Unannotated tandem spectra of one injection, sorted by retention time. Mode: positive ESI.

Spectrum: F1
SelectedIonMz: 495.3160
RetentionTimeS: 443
masses: [131.0750,147.1224,159.1227,331.2195,389.2627,411.2517,449.3043,461.2783,462.2735,492.2858,493.2964,495.3104]
heights: [6,2,2,3,2,3,4,3,2,3,16,100]

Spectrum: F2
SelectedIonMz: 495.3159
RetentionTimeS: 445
masses: [93.0705,131.0753,145.1049,165.0969,203.1158,395.2582,492.2853,493.2979,495.3114]
heights: [2,6,3,4,3,3,5,16,100]

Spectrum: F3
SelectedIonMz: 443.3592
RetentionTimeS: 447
masses: [81.0767,95.0902,107.0906,109.1055,111.0843,119.0904,121.1057,123.1218,133.1033,135.1210,147.1216,149.1015,149.1379,151.0792,159.1212,161.1371,163.1526,165.0955,173.1360,175.1532,177.0960,177.1311,177.1684,187.1528,189.1667,191.1099,191.1845,201.1672,203.1853,205.1242,215.1806,217.1990,221.1936,229.1964,423.3716,441.3738]
heights: [5,11,11,10,6,11,13,10,10,14,14,9,16,16,10,16,15,100,6,17,10,6,7,7,9,7,6,8,12,14,8,9,6,11,5,7]

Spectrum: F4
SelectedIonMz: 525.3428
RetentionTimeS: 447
masses: [117.0957,184.0287,184.0784,233.1816,341.3086,496.3271,525.3358]
heights: [2,2,11,3,4,3,100]

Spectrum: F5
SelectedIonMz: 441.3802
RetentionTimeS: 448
masses: [93.0746,95.0903,107.0898,109.1061,111.0863,119.0897,121.1054,123.1216,133.1058,135.1215,137.1364,145.1050,147.1216,149.1365,151.0787,159.1213,161.1362,163.1531,165.0946,173.1351,175.1515,177.1679,187.1517,189.1683,191.1842,201.1685,203.1835,205.1643,215.1838,217.1998,219.1768,221.1924,229.1995,233.1953,247.2091,423.3666]
heights: [38,78,46,66,28,57,69,37,75,89,32,36,47,79,33,50,100,97,53,39,76,37,24,67,27,47,92,25,57,34,35,31,65,24,42,55]

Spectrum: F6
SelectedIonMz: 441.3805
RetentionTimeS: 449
masses: [81.0739,95.0903,105.0748,107.0898,109.1057,119.0896,121.1052,133.1049,135.1210,137.1364,145.1054,147.1219,149.1366,151.0797,159.1205,161.1367,163.1525,165.0960,173.1364,175.1516,177.1673,187.1516,189.1682,191.1823,201.1677,203.1833,215.1821,217.1983,219.1793,221.1943,229.2003,247.2094,257.2298,423.3665,424.3664,441.3775]
heights: [29,96,29,54,56,53,70,59,87,32,24,70,73,26,55,82,100,27,38,67,32,36,59,29,52,67,67,36,35,25,60,23,25,77,23,25]

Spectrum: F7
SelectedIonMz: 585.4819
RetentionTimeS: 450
masses: [81.0748,95.0904,109.1060,117.0946,121.1051,123.1206,131.0748,133.1059,135.1194,137.1007,137.1370,147.1213,149.1371,151.1128,151.1537,153.1317,155.1125,161.1384,177.1320,217.2000,235.2088,243.2169,244.2187,253.2196,261.2244,262.2317,279.2356,280.2375,297.2455,298.2470,547.3439,547.8532,567.4651,568.4642,583.3595,583.8627]
heights: [7,11,11,5,6,8,17,5,7,4,6,7,6,5,4,6,4,10,5,5,9,5,4,7,32,5,100,21,24,7,10,7,11,4,47,31]

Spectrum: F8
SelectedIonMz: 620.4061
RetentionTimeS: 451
masses: [87.0494,93.0730,99.0858,103.0447,117.0956,131.0740,157.1254,165.0932,175.1385,201.0991,233.1810,309.2292,321.2408,347.1707,393.9697,405.2198,413.9797,415.9742,455.9881,475.9975,477.9913,520.2708,540.0084,541.0062,558.0208,579.3357,584.3880,584.8715,591.3895,591.8927,617.4186]
heights: [16,9,14,21,56,31,28,11,45,12,17,9,15,10,21,10,20,14,17,15,34,12,100,15,33,12,27,19,26,13,21]

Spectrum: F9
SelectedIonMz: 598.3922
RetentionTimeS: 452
masses: [87.0485,99.0870,103.0441,103.0806,108.0915,115.0786,117.0948,126.0273,131.0740,157.1209,175.1345,209.1095,233.1755,291.2165,303.1479,327.1841,337.2569,338.2658,403.3647,419.2221,457.3314,462.2690,480.2722,562.3707,562.8722,569.3945,569.8775,570.3755,596.3774]
heights: [40,19,30,17,24,26,100,16,46,20,53,16,33,19,17,17,46,17,20,24,21,75,17,67,66,37,25,17,26]

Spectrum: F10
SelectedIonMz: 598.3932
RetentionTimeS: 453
masses: [87.0497,99.0845,103.0419,108.0895,109.1066,115.0802,117.0948,123.0479,131.0741,137.1086,157.1272,163.0999,165.0968,175.1367,205.1142,209.1042,233.1781,267.1412,337.2552,361.1890,419.2255,427.3579,447.2919,457.3284,462.2672,463.2774,477.2677,480.2835,535.3185,562.3658,562.8746,569.3810,569.8845,570.3790,593.3547,596.2874]
heights: [39,14,14,35,15,29,100,16,13,13,24,16,13,83,14,14,24,17,26,20,27,16,13,25,45,17,27,21,15,19,13,48,21,16,19,15]

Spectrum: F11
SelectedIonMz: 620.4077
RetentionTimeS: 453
masses: [59.0575,87.0489,99.0852,103.0442,115.0816,117.0945,131.0752,133.0879,137.1121,157.1076,157.1246,163.0995,175.1389,186.1281,233.1769,289.9392,331.9525,347.1722,393.9718,415.9757,455.9859,463.2538,477.9921,484.2565,502.2649,520.2740,521.2971,540.0049,541.0112,558.0165,579.3339,584.3817,591.3913,591.8961,617.4366,618.2441]
heights: [18,23,33,24,17,61,18,15,15,19,15,14,58,16,14,14,17,17,24,32,16,15,48,13,13,19,15,100,18,37,21,14,58,28,25,13]

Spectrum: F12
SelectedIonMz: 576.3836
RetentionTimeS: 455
masses: [87.0492,99.0852,103.0429,108.0908,115.0803,117.0948,119.0733,137.1131,147.0658,147.1223,157.1274,175.1372,217.1981,233.1752,253.2184,317.1586,375.2008,429.3069,433.2485,491.2863,540.3553,547.3680,547.8700,548.3738,549.3245]
heights: [57,66,21,59,29,100,20,31,20,20,58,62,28,46,20,31,36,20,22,40,25,81,44,24,28]

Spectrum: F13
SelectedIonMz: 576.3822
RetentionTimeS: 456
masses: [87.0493,99.0841,103.0436,108.0890,109.1067,115.0786,117.0948,137.1097,157.1296,175.1364,217.1953,233.1760,235.2131,253.2175,276.0703,331.2120,375.2046,433.2413,491.2780,540.3510,545.3710,547.3642,547.8627,573.3798]
heights: [60,72,68,34,25,24,78,27,33,72,25,31,21,31,90,22,34,40,45,21,24,100,74,37]

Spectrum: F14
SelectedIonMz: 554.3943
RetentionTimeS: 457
masses: [87.0497,99.0865,117.0956,157.1268,518.3458]
heights: [100,34,98,71,80]

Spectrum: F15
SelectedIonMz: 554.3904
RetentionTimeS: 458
masses: [87.0487,103.0421,117.0959,175.1387,411.3654,551.3427]
heights: [93,62,100,83,45,49]

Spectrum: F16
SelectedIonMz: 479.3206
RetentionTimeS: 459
masses: [95.0899,139.0793,165.0954,187.0399,191.1068,203.1119,287.1997,288.2040,315.2317,327.1964,395.2016,395.2582,396.2626,461.2969,462.3074,479.3154]
heights: [1,1,6,1,1,1,1,1,1,5,1,15,4,2,1,100]

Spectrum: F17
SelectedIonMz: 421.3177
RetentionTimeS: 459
masses: [81.0755,95.0895,109.1041,119.0891,121.1086,133.1035,135.1178,137.1004,145.1040,147.1190,149.1008,159.1204,161.1356,165.0947,166.0965,173.1373,175.1547,177.0969,187.1473,188.1506,189.0946,189.1712,201.1707,203.1835,205.1248,243.2191]
heights: [5,8,5,5,5,9,4,10,9,9,8,9,11,100,9,10,4,8,5,4,4,7,10,6,17,4]

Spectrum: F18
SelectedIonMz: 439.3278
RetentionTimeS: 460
masses: [93.0749,95.0894,105.0742,107.0902,109.1062,119.0876,121.1064,123.0488,131.0907,133.1043,135.1202,137.0648,145.1060,147.1201,149.1020,149.1362,151.0807,159.1217,160.1273,161.1372,163.1521,165.0950,166.1007,175.1520,177.0934,179.1086,189.1668,191.1109,201.1658,203.1091,203.1823,205.1260,206.1272,213.1317,231.1435,421.3097]
heights: [11,5,8,17,14,6,11,7,5,22,20,4,9,25,4,5,8,12,6,14,7,100,15,7,16,7,9,6,9,11,20,21,5,4,6,5]

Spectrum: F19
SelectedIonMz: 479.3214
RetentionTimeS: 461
masses: [89.0652,135.1217,147.1211,165.0949,187.0371,191.1146,231.1405,259.1283,327.1954,328.2009,395.2591,396.2622,461.3103,479.3164]
heights: [1,1,1,5,1,1,1,1,11,3,6,3,2,100]

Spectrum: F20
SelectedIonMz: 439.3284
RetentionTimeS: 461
masses: [93.0754,105.0748,107.0902,109.1070,119.0901,121.1048,123.0478,123.1223,131.0905,133.1033,135.1200,137.0987,147.1204,149.0995,151.0795,161.1392,165.0948,166.1003,177.0955,191.1101,201.1662,203.1124,203.1824,205.1268,437.2348]
heights: [6,18,14,16,13,17,14,13,8,17,30,12,28,7,8,18,100,6,13,10,6,7,9,20,6]

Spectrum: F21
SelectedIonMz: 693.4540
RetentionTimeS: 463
masses: [87.0491,99.0852,103.0446,108.0909,117.0961,157.1065,175.1362,176.1392,233.1766,327.1980,377.1803,667.3892,691.4385]
heights: [56,46,28,36,84,27,100,35,62,24,26,28,42]

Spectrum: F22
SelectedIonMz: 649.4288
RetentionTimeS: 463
masses: [87.0494,99.0862,101.0991,103.0438,108.0906,115.0802,117.0956,121.0914,131.0759,133.0911,157.1272,166.1351,175.1356,233.1799,253.1338,279.2368,389.2549,613.4061,613.9100,620.4157,620.9213,621.4202,637.3837,647.4302,647.4727]
heights: [40,30,14,21,34,20,100,13,14,18,16,17,65,31,17,15,16,32,48,22,23,17,17,14,25]

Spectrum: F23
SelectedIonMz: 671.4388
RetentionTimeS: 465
masses: [87.0411,99.0859,103.0443,108.0912,115.0798,117.0958,133.0903,137.1117,157.1264,175.1367,177.1168,186.1281,233.1755,291.2203,348.2906,349.2910,389.2646,449.2402,507.2769,635.4336,642.4260,669.4036,669.9252]
heights: [11,25,30,35,16,86,22,12,36,56,15,15,12,12,100,13,12,18,14,12,32,11,10]

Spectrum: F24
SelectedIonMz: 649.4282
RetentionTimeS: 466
masses: [81.0340,87.0483,99.0849,103.0447,108.0913,115.0791,117.0951,131.0718,133.0923,137.1117,157.1275,163.1019,175.1366,186.1305,233.1801,313.2031,326.3013,331.2198,377.2129,389.2535,405.2133,521.2982,522.2981,579.3326,580.3268,620.4173,620.9207,637.3782,646.4348,647.4634]
heights: [10,43,16,25,38,20,100,16,15,21,37,15,66,12,31,25,20,12,17,10,27,13,15,18,11,42,23,21,14,25]

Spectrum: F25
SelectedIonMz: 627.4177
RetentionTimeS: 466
masses: [79.0685,87.0495,99.0868,103.0445,108.0906,115.0800,117.0961,131.0762,147.0705,157.1075,157.1254,159.1430,163.0996,175.1371,233.1764,267.1521,291.2175,303.1479,313.2032,317.1751,361.1862,389.2514,419.2307,477.2700,487.3291,535.3123,591.3890,593.3506,598.4016,598.9003,624.0385]
heights: [13,38,35,39,46,21,100,17,22,16,17,23,26,50,23,12,20,13,30,11,18,12,14,14,15,22,16,12,40,42,18]

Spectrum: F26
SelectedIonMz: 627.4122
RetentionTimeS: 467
masses: [87.0503,99.0855,103.0424,108.0901,115.0811,117.0951,118.0995,131.0759,147.0691,157.1232,163.0991,175.1374,233.1762,255.1609,303.1425,331.2151,361.1854,371.2419,389.2503,419.2264,447.2922,477.2678,535.3121,591.3956,593.3464,598.4008,598.9009,599.4086,624.0235,625.4114,627.4031]
heights: [2,2,2,2,1,3,1,1,1,1,1,3,1,1,1,1,2,1,1,1,1,1,1,1,1,2,2,1,1,1,100]

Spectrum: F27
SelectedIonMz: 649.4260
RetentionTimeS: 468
masses: [87.0510,99.0856,103.0429,117.0944,131.0716,137.1062,157.1093,165.0952,175.1360,191.0925,233.1803,289.1354,314.2068,347.1725,389.2449,405.2046,447.2962,463.2500,471.3868,472.3941,521.2938,579.3342,620.4038,620.9177,621.4179,637.3889,646.4026,646.4695,647.4182]
heights: [33,22,39,100,30,21,30,63,77,28,32,24,22,32,28,21,22,54,86,27,25,34,56,44,26,38,20,46,50]

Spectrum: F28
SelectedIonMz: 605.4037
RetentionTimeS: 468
masses: [87.0495,89.0665,99.0834,101.1018,103.0432,108.0907,115.0787,117.0946,157.1267,165.0954,166.0983,175.1383,215.1675,219.1378,233.1739,277.2181,291.2222,313.2034,317.1606,331.2058,375.2062,431.3928,433.2411,486.2696,487.3204,491.2831,549.3262,569.3724,576.3856,576.8943,577.3998,602.0455,603.4174]
heights: [23,4,11,5,13,25,8,22,13,100,14,19,5,4,4,5,5,6,6,4,9,8,9,4,5,5,7,5,11,10,4,4,9]

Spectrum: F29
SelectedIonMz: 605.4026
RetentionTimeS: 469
masses: [87.0488,99.0841,103.0431,108.0903,115.0793,117.0961,121.1089,157.1277,165.0934,166.0985,175.1383,216.1019,233.1798,255.1597,317.1607,371.2393,375.2046,389.2581,431.3857,433.2418,447.3004,463.2815,491.2857,549.3147,576.3853,576.8868,579.3665,602.0493,603.3666]
heights: [18,8,15,12,9,27,5,20,100,13,9,7,8,7,7,6,9,6,8,11,6,6,8,7,19,10,5,6,11]

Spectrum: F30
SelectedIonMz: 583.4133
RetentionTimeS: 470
masses: [87.0495,99.0857,103.0417,108.0912,115.0795,117.0588,117.0909,132.1046,157.1230,175.1357,554.3816,554.8674,581.3915]
heights: [81,52,65,56,90,41,59,60,77,100,64,47,42]

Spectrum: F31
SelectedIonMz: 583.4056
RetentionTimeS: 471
masses: [79.0686,99.0846,117.0960,131.0735,175.1360,275.2019,331.1706,389.2167,554.3760,554.8751]
heights: [22,22,60,22,41,21,25,29,100,59]

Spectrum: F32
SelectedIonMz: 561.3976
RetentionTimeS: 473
masses: [87.0482,99.0855,108.0900,117.0941,157.1269,525.3557,525.8530,558.0214,558.3597,558.7145,559.3752]
heights: [43,51,100,70,63,66,29,46,64,49,98]

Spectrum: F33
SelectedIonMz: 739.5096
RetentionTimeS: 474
masses: [86.1016,87.0486,87.1053,99.0845,108.0908,115.0799,116.0757,117.0957,118.1005,120.0846,121.0891,133.0889,157.1059,157.1264,166.1314,175.1380,233.1712,261.1626,263.1426,264.1494,336.2911,346.2776,364.2863,365.2854,376.2242,431.3663,459.3603,460.3636,461.3730,477.3715,478.3758,624.4362,625.4410,736.4677,737.4860,737.9879]
heights: [39,4,3,3,8,4,22,10,3,26,3,4,3,3,2,9,9,8,39,5,3,8,8,3,2,2,42,13,4,10,2,4,2,4,100,86]

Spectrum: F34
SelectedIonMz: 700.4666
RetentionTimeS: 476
masses: [87.0489,89.0647,99.0856,103.0441,108.0901,115.0797,117.0951,133.0907,147.0745,157.1079,157.1252,166.1333,175.1368,177.1186,184.0793,186.1299,233.1794,251.1510,275.1208,309.2297,313.2044,333.1501,389.2511,391.2030,447.2946,449.2401,507.2780,565.3119,619.4133,671.4523,671.9483,672.4489,681.3948]
heights: [18,14,51,36,48,23,100,23,14,16,34,21,66,20,24,24,33,14,12,18,19,12,17,18,29,13,14,13,13,35,13,15,20]

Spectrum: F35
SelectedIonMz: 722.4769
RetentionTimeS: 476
masses: [87.0501,99.0853,103.0447,108.0910,117.0948,133.0905,157.1053,157.1271,175.1008,175.1370,177.1124,184.0763,215.1483,233.1797,331.2086,349.1850,371.2468,377.1783,389.2519,429.2857,493.2875,545.3691,551.2945,581.3651,667.3914,693.4639,693.9850,697.3901]
heights: [32,29,24,23,100,14,18,18,14,68,14,26,14,41,17,19,15,21,15,14,14,17,15,15,26,26,21,13]

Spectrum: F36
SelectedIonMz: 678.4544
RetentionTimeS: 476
masses: [87.0498,99.0835,101.0988,103.0449,108.0902,115.0800,117.0959,131.0749,133.0879,137.1129,157.1077,157.1277,175.1369,233.1791,347.1704,405.2127,463.2587,642.9232,649.4404,649.9323,675.4239]
heights: [46,61,15,36,92,53,100,28,21,18,17,63,63,63,28,18,15,23,22,21,24]

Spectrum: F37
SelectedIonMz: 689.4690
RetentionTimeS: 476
masses: [81.0375,87.0502,89.0651,99.0844,103.0434,115.0795,117.0960,118.0993,121.0924,157.1256,175.1367,186.1252,207.1266,233.1809,235.1251,333.1558,389.2539,391.1925,449.2372,470.3797,507.2772,508.2827,565.3130,566.3169,623.3680,624.3652,681.4041,682.4085,685.9291,686.4432,686.9202,687.4171]
heights: [19,45,20,36,40,24,100,28,22,21,63,37,21,54,38,72,26,44,57,18,62,19,54,20,29,28,61,33,35,46,46,25]

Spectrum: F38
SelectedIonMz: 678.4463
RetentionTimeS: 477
masses: [81.0352,87.0468,99.0850,103.0453,108.0894,115.0809,117.0949,131.0768,133.0884,137.1110,147.0717,157.1266,175.1367,176.1366,186.1275,207.1255,233.1797,253.1241,309.2296,313.1985,331.2145,347.1719,389.2516,405.2112,447.2975,463.2480,521.3019,579.3397,637.3781,649.4350,649.9364,650.4372,676.4496,678.4373]
heights: [1,1,2,1,3,1,7,1,1,2,1,2,3,1,1,1,2,1,1,1,1,1,1,1,1,1,1,1,1,3,1,1,1,100]

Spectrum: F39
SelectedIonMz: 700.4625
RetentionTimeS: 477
masses: [87.0488,99.0858,103.0430,108.0892,115.0800,117.0958,131.0762,133.0900,157.1076,158.0794,175.1378,177.1148,184.0768,186.1289,191.0951,233.1779,291.2208,313.1998,333.1583,345.1893,389.2530,391.1917,447.3021,449.2240,450.2398,507.2841,537.3318,565.3197,623.3595,671.4440,671.9490,681.3854]
heights: [16,23,16,24,31,100,16,23,14,15,79,18,33,21,15,38,30,44,27,14,22,17,23,19,18,25,21,22,28,29,24,15]

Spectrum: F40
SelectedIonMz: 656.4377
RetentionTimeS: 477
masses: [87.0499,99.0862,103.0441,108.0896,115.0799,117.0956,133.0921,137.1109,147.0701,157.1102,157.1279,163.0999,166.1319,175.1359,205.1106,233.1765,309.2331,313.2077,331.2118,361.1910,362.1892,389.2621,419.2292,459.2569,477.2691,535.3073,593.3489,596.0615,620.9122,627.4133,627.9206,651.3978,652.4200]
heights: [69,24,36,57,31,100,17,32,15,18,58,30,21,59,25,40,14,21,14,27,15,18,25,14,17,17,20,15,17,30,26,31,17]

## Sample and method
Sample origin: Mus musculus
MS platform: impact
Material: feces
Treatment: uninfected control
Health: healthy
Method: LC-MS C18 positive ESI, maXis Impact
Time: day 3 post-infection
Infection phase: post
Extract: 50% methanol
Latitude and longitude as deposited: 32.84 N, 117.26 W
